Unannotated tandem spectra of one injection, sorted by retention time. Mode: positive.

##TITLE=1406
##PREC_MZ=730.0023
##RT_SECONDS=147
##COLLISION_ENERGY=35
78.9946=26,91.9668=68,108.9934=100,
197.9739=38,226.2413=27,242.7983=30,
250.9772=32,303.9803=56,356.9828=39,
358.9795=34,400.2531=29,449.5371=27
END

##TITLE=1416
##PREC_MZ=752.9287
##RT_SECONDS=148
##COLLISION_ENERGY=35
112.8964=97,129.9227=100,131.9199=35,
165.8997=22,218.9031=71,220.9001=68,
271.9055=19,273.9029=36,274.9384=22,
324.9094=38,326.9069=69,346.7515=23,
377.9137=37,379.9106=80,381.9079=33,
452.4939=20,487.2111=19,584.6132=20
END

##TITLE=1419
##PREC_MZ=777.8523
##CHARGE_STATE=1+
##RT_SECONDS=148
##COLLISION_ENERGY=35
62.9241=16,112.8962=17,152.9834=16,
184.0439=16,186.8289=74,188.8262=100,
190.8242=32,239.8320=40,241.8301=79,
243.8266=46,294.8323=19,296.8304=34,
347.8357=33,349.8335=54,400.8395=46,
402.8371=67,404.8342=60,497.8354=18
END

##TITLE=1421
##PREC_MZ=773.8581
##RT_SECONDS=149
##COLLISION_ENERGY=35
105.0291=13,112.8960=21,186.8291=100,
188.8262=47,239.8325=79,241.8296=63,
277.3148=12,292.8362=21,294.8324=23,
345.8387=23,347.8372=34,398.8427=32,
400.8401=59,402.8380=18,410.3029=14,
493.0532=11,580.9505=11,745.3129=14
END

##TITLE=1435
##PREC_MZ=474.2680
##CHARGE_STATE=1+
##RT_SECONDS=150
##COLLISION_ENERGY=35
59.0608=100,60.0580=4,60.0641=5,
92.9343=5,112.8961=16,114.8939=8,
125.0458=5,166.8813=5,169.1948=6,
196.1313=5,277.1241=5
END

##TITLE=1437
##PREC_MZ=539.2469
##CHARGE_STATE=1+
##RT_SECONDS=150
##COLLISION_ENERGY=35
51.9563=63,54.9621=53,67.9561=63,
79.1043=61,112.8959=68,119.0861=100,
123.8681=58,200.7806=64,284.1125=64,
301.2089=62,412.4776=67,422.6736=81
END

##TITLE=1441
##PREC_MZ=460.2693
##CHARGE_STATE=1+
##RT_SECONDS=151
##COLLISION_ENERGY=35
120.0964=79,134.0220=86,149.9710=90,
149.9807=65,150.0004=74,152.0572=100,
161.1984=93,168.0045=71,175.0031=97,
322.7143=98,342.1810=81
END

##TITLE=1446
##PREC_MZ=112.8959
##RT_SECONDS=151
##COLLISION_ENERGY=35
91.0640=23,95.9349=35,100.9684=23,
112.8960=100
END

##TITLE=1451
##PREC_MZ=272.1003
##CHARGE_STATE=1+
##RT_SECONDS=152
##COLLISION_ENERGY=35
58.0655=4,136.0624=100,137.0464=4
END

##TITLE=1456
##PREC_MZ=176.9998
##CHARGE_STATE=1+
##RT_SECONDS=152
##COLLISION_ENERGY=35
65.9370=12,65.9428=13,88.8717=14,
117.1084=15,136.0224=17,136.0625=100
END

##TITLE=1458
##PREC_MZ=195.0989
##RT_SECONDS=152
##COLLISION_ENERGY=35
59.0608=100
END

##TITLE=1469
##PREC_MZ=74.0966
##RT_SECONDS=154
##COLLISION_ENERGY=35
58.0357=6,65.5474=6,74.0969=100
END

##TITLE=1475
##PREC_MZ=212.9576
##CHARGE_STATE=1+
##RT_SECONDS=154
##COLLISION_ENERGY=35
50.9835=81,53.0083=77,55.0000=75,
149.9681=86,149.9986=95,150.0076=89,
176.9107=71,186.8444=100
END

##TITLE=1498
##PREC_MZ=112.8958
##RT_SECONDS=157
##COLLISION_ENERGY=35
87.1167=27,112.8961=100
END

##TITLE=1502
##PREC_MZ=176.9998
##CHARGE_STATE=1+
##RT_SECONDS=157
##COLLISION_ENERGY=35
59.0265=44,65.1727=43,105.0943=48,
105.2603=43,105.5174=42,136.0622=100,
136.5243=40,141.5695=48,173.5344=89
END

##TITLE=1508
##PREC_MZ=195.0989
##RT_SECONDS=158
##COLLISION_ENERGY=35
59.0608=100,173.5470=3
END

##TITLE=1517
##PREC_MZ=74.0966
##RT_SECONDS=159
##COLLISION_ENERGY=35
62.2221=6,63.2745=6,65.9388=6,
74.0968=100
END

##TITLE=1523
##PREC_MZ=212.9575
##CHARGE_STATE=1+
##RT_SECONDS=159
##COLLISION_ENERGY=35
54.8627=41,56.3608=37,91.2665=45,
94.3819=38,96.3762=42,136.8040=35,
138.9423=36,144.9604=39,173.5363=100,
176.0735=46
END

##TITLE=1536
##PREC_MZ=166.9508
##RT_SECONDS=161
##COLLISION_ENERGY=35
84.0530=66,99.0548=68,105.9545=67,
120.0813=100,124.0507=83
END

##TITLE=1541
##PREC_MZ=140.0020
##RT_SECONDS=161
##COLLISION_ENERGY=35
69.0337=99,76.9982=94,95.1070=91,
134.0890=100
END

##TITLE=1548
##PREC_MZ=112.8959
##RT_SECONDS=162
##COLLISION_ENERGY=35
52.9380=32,52.9408=27,70.0654=26,
112.8961=100
END

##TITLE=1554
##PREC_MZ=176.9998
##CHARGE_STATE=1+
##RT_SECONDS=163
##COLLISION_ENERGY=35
59.4538=83,60.5919=90,62.8636=96,
65.5806=96,84.3711=91,95.5600=78,
113.3633=100,136.0622=91,169.7633=86
END

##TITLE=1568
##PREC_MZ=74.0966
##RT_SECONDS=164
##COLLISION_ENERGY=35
74.0603=7,74.0969=100
END

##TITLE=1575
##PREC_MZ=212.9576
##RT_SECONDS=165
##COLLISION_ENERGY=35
51.6886=99,75.2377=99,78.3426=89,
80.2371=88,102.5278=83,108.0781=88,
121.3434=92,132.4716=99,180.7399=100
END

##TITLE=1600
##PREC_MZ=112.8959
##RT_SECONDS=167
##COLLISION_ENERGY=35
54.8994=19,72.7086=17,75.3460=23,
85.6279=21,94.6368=18,112.8964=100
END

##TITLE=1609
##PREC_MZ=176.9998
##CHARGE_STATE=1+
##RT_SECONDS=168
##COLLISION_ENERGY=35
69.0796=78,77.0954=100,114.9750=83,
131.8387=76,136.0624=99
END

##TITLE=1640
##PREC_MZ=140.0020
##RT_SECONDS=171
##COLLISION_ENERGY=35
64.9821=90,81.0686=97,112.8480=100,
117.1020=80
END

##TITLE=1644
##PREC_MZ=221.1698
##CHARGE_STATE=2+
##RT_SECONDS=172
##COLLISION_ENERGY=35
58.0655=100,65.5166=47,68.3885=46,
81.0701=63,82.9292=51,87.6043=48,
98.9759=51,121.9406=47,123.1174=56,
140.1436=60,158.9359=47,171.1254=57,
201.9858=57,202.1073=49,211.8910=52,
221.1722=47,231.8484=49,408.4330=48
END

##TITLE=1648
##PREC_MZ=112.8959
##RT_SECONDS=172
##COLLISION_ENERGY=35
50.5997=39,64.8075=35,101.9321=37,
112.8960=100
END

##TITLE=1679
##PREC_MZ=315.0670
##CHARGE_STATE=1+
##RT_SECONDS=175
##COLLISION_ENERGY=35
53.0459=34,149.9693=46,149.9762=50,
149.9838=55,149.9986=43,180.1355=34,
220.8022=33,249.2723=42,315.0680=100
END

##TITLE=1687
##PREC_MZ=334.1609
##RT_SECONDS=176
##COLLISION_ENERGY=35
59.0608=100,112.8963=31
END

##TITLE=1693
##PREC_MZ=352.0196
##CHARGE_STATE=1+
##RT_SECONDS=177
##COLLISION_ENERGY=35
51.0688=15,55.8440=17,76.4918=15,
81.1423=16,83.6086=15,84.1768=15,
128.2091=19,141.7431=16,157.6680=20,
173.5480=34,193.4866=19,214.4513=15,
226.6840=16,270.4820=14,352.0216=100
END

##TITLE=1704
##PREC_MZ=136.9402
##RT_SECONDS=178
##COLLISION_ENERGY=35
55.0292=34,82.0403=38,94.0404=83,
110.0354=34,118.8734=29,119.0355=100
END

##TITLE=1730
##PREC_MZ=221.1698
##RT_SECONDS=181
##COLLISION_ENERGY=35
58.0654=83,84.0814=35,90.0553=72,
91.0586=31,98.9759=41,102.0917=100,
149.9637=36,149.9803=38,149.9981=30,
212.0277=30
END

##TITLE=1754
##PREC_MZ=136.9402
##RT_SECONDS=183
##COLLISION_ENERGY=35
64.0105=50,81.0701=100,94.0403=78,
95.0858=63,119.0355=70
END

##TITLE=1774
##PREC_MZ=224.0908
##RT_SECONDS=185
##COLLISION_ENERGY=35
95.0245=4,112.0511=100,113.0479=15,
113.0543=70
END

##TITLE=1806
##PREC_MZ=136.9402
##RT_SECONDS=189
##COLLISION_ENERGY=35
60.0790=36,64.9635=35,81.0703=77,
94.0404=62,119.0355=100
END

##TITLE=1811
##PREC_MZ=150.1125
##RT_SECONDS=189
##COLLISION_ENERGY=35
54.9378=74,64.0187=64,115.6801=68,
128.4666=70,150.1130=100
END

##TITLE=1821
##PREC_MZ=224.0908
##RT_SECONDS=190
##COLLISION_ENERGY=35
95.0245=3,112.0512=100,113.0480=15,
113.0543=65
END

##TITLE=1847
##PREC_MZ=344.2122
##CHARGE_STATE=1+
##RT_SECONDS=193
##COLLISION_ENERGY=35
99.0931=9,223.9068=10,247.2727=9,
261.2378=10,280.7376=10,328.1818=16,
344.2134=100
END

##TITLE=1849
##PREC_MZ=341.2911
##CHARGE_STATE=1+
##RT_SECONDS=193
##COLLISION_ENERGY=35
112.8963=19,114.8933=38,121.9433=13,
149.9706=12,149.9793=18,150.0094=14,
193.8424=14,218.7995=14,230.2485=56,
268.2066=52,281.6968=13,341.2960=100
END

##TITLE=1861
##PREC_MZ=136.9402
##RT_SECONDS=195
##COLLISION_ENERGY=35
67.0545=60,81.0703=58,101.8598=47,
106.0495=49,108.9638=47,119.0357=100
END

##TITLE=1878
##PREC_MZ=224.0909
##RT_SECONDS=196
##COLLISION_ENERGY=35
112.0511=100,113.0479=15,113.0543=66
END

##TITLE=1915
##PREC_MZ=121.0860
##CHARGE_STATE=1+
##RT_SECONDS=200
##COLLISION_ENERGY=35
80.0498=100,100.1943=48,102.0258=50,
110.4026=51
END

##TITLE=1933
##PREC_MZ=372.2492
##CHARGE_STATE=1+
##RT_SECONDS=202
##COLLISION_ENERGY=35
51.0144=12,51.9996=11,79.0653=12,
96.0911=12,112.8962=35,114.0919=100,
114.8939=15,159.8381=11,205.8304=14,
221.9331=14,227.1761=36,228.1604=23,
240.0189=13,243.0433=11,264.9667=12,
354.2414=16
END

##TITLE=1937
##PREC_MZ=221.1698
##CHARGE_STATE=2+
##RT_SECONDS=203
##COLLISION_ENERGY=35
57.0701=5,58.0655=80,59.6428=5,
62.0604=16,81.0704=38,84.0814=21,
95.0858=8,102.0919=100,123.1174=67,
173.5350=13,221.1707=43,242.4817=5,
258.1708=53,302.1978=21,376.8030=4,
380.2812=11,381.2857=5,426.2172=5
END

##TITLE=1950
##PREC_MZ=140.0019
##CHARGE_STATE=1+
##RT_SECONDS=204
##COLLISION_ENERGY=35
50.0317=92,56.0487=92,58.9884=92,
130.0756=100,136.1247=96
END

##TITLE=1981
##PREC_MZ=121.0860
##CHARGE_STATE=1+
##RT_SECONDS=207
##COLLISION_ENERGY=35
54.4068=53,59.2411=56,63.1973=59,
80.0497=100,87.3590=55,97.9680=55,
114.7754=62
END

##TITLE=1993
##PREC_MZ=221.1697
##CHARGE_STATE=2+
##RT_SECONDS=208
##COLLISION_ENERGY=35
58.0654=48,60.0751=24,81.0703=45,
85.6369=23,86.5946=21,92.2324=23,
98.9757=33,102.0917=100,102.9609=20,
107.8444=21,123.1172=75,153.0797=22,
168.9964=21,169.4241=23,173.5361=71,
191.0631=22,221.1703=36,306.5774=22
END

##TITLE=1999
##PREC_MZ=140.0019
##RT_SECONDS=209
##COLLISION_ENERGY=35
52.9945=57,69.0338=100,127.9571=58
END

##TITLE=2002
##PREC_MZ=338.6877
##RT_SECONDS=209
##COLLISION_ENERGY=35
59.9689=12,112.8963=100,114.8935=93,
127.9649=11,149.9899=10,150.0013=13,
179.8643=10,229.9481=10,285.8557=14
END

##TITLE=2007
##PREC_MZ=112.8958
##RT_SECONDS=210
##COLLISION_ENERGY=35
95.0246=37,109.9645=33,112.8961=100
END

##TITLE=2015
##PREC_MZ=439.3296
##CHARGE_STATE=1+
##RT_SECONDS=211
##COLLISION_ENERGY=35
62.0602=4,102.0919=16,112.8961=4,
114.8936=3,202.1809=100
END

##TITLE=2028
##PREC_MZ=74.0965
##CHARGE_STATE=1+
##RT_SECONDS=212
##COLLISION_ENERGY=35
74.0969=100
END

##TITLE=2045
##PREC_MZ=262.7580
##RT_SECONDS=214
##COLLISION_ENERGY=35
59.0494=17,81.1106=5,112.8963=100,
114.8936=42,120.9221=5,247.1392=5
END

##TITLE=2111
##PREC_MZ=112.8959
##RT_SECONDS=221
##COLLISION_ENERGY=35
54.9673=25,60.0700=25,84.0813=29,
112.8960=100
END

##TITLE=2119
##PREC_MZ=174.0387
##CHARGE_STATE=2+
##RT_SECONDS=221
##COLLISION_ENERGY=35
52.8169=16,54.0947=16,55.8273=17,
56.3721=17,64.5070=18,67.5233=17,
73.9813=16,89.4303=16,93.0375=16,
94.4759=16,100.0761=37,109.8319=19,
125.8169=17,174.0394=100,195.1547=17,
274.6838=19,293.0855=19,299.9791=17
END

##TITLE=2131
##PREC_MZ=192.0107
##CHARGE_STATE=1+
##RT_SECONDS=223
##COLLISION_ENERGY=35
53.0585=51,53.7843=48,62.7293=46,
65.2525=46,70.0638=48,73.5474=46,
75.2119=47,79.5626=50,91.0546=100,
167.3796=52
END

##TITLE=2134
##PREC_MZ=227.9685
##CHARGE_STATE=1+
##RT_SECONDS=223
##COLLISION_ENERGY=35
71.0826=77,74.0143=79,101.9432=84,
209.0856=100,227.9694=78
END

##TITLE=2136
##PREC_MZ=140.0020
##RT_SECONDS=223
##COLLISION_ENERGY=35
51.0526=81,62.9250=100,63.9950=92,
115.0449=81,115.9811=97
END

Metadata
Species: Vibrio cholerae
Mass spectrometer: Thermo Fusion Orbitrap
Material: bacterial cells
Strain: N16961 background
Method: hilic pos
Sample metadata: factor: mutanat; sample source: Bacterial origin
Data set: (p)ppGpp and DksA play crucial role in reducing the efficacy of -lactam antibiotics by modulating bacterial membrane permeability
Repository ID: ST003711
